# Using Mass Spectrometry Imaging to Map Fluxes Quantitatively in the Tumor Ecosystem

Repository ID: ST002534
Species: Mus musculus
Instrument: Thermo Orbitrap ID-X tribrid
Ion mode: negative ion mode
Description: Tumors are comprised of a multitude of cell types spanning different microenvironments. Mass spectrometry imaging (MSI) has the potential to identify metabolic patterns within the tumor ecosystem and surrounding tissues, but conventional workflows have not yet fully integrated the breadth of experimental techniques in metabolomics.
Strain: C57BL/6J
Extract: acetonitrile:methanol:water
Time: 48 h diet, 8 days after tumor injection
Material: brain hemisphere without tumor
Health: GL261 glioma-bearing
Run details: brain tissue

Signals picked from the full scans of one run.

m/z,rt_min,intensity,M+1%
192.911,2.29,1.6e3,-
475.843,2.29,1.5e3,-
350.861,2.29,1.3e3,-
294.993,2.29,1.3e3,-
154.947,2.32,2.3e4,-
169.017,2.32,1.4e4,-
336.899,2.32,7.5e3,27
130.931,2.32,6.5e3,-
272.883,2.32,6.3e3,27
235.954,2.32,5.9e3,-
175.025,2.32,4.7e3,-
195.906,2.32,4.3e3,-
132.929,2.32,3.7e3,-
79.030,2.32,2.8e3,-
396.866,2.32,2.7e3,-
92.025,2.32,2.6e3,-
170.997,2.32,2.4e3,-
414.875,2.32,1.9e3,37
159.066,2.32,1.8e3,-
101.943,2.32,1.4e3,-
292.892,2.32,1.2e3,-
91.021,2.35,1.4e4,-
199.038,2.35,1.1e4,-
104.043,2.35,9.6e3,-
276.932,2.35,3.2e3,22
73.029,2.35,2.8e3,-
194.940,2.35,2.1e3,-
100.986,2.35,1.8e3,-
474.841,2.35,1.8e3,-
171.030,2.35,1.5e3,-
133.050,2.35,1.3e3,-
106.981,2.38,1.0e4,-
119.035,2.38,7.3e3,-
78.959,2.38,7.0e3,-
80.965,2.38,4.5e3,-
107.036,2.38,3.9e3,-
87.004,2.38,2.4e3,-
414.877,2.38,2.0e3,-
708.676,2.38,1.9e3,-
821.567,2.38,1.7e3,-
